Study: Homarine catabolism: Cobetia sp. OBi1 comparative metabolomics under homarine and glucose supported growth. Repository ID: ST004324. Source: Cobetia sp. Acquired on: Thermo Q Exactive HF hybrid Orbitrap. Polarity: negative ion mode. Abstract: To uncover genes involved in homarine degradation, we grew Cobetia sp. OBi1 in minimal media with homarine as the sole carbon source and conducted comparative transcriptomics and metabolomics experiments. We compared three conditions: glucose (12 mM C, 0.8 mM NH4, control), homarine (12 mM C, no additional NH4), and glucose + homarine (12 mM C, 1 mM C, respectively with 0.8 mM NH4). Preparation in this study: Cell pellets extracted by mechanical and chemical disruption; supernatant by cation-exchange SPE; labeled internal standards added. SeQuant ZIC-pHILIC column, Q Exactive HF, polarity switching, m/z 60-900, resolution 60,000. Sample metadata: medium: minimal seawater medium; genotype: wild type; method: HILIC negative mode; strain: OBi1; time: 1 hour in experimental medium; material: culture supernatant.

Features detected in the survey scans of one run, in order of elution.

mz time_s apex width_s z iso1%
225.089 677 1.1e5 14 - -
201.078 677 1.1e5 12 - -
227.139 677 1.1e5 28 - -
191.093 677 9.1e4 21 - -
138.030 677 7.9e4 12 - -
297.153 677 7.3e4 22 - -
269.013 677 6.4e4 6 - -
212.876 678 1.3e5 18 - -
320.012 679 2.3e5 9 - -
397.989 679 1.1e5 10 - -
208.020 680 1.1e5 11 - -
226.018 680 1.0e5 9 - -
206.163 680 8.7e4 4 - -
227.202 681 7.3e4 37 - -
242.997 682 2.9e5 18 - -
99.019 682 2.2e5 20 - -
68.013 683 3.5e5 14 - -
61.115 683 3.0e5 11 - -
95.024 683 2.9e5 17 - -
90.009 683 2.2e5 8 - -
69.008 683 1.1e5 8 - -
191.056 683 1.1e5 18 - -
121.051 684 4.3e5 16 - -
133.051 684 3.4e5 15 - -
124.051 684 2.7e5 10 - -
93.008 684 2.3e5 20 - -
116.024 684 2.0e5 5 - -
164.046 684 1.2e5 13 - -
230.105 684 9.3e4 7 - -
191.093 684 9.1e4 5 - -
110.024 684 7.5e4 8 - -
169.051 684 6.3e4 18 - -
156.996 684 6.2e4 17 - -
98.035 685 6.5e4 9 - -
122.035 686 3.1e5 5 - -
146.035 686 1.1e5 11 - -
84.019 686 8.7e4 23 - -
185.083 686 7.9e4 12 - -
96.969 686 7.3e4 52 - -
76.987 687 1.2e5 17 - -
204.089 687 6.7e4 6 - -
413.054 687 6.4e4 11 - -
82.029 688 3.8e5 13 - -
66.009 688 3.0e5 13 - -
61.017 688 1.2e5 20 - -
76.003 688 8.9e4 14 - -
122.967 688 8.4e4 25 - -
123.019 688 7.1e4 20 - -
212.132 689 9.1e4 20 - -
103.039 689 7.0e4 9 - -
100.003 690 6.2e4 10 - -
61.001 691 3.0e5 6 - -
343.995 691 1.4e5 14 - -
473.283 691 7.2e4 8 - -
239.140 691 6.1e4 10 - -
164.082 691 9.4e4 20 - -
127.050 691 6.9e4 26 - -
341.110 692 1.4e5 32 - -
211.278 693 1.4e5 11 - -
293.892 693 7.7e4 9 - -
117.091 693 7.4e4 7 - -
205.504 695 8.2e4 5 - -
88.039 695 7.8e4 14 - -
166.014 696 4.3e5 10 - -
122.024 696 2.3e5 17 - -
195.906 696 9.1e4 9 - -
212.937 696 7.9e4 11 - -
339.201 696 7.3e4 11 - -
286.912 696 6.1e4 18 - -
234.933 697 1.0e5 28 - -
119.024 697 7.4e4 7 - -
105.045 698 4.8e5 6 - -
130.040 698 4.4e5 6 - -
131.036 698 4.4e5 6 - -
118.040 698 4.3e5 6 - -
134.035 698 3.9e5 8 - -
132.029 698 3.6e5 14 - -
171.067 698 3.6e5 7 - -
157.051 698 3.1e5 6 - -
124.051 698 2.6e5 9 - -
172.062 698 1.6e5 6 - -
185.083 698 1.3e5 7 - -
200.094 698 9.9e4 6 - -
89.013 698 9.7e4 15 - -
159.030 698 9.6e4 39 - -
225.089 698 9.2e4 17 - -
201.078 698 9.1e4 6 - -
120.019 698 7.7e4 10 - -
188.057 698 7.2e4 6 - -
370.869 699 9.7e4 26 - -
312.900 699 9.2e4 15 - -
210.078 699 7.9e4 4 - -
113.023 699 6.6e4 10 - -
122.035 700 2.4e5 5 - -
152.046 700 9.9e4 10 - -
216.089 700 8.8e4 6 - -
177.040 700 6.7e4 20 - -
100.985 701 2.5e5 209 - -
144.975 701 6.7e4 15 - -
82.960 702 6.6e4 19 - -
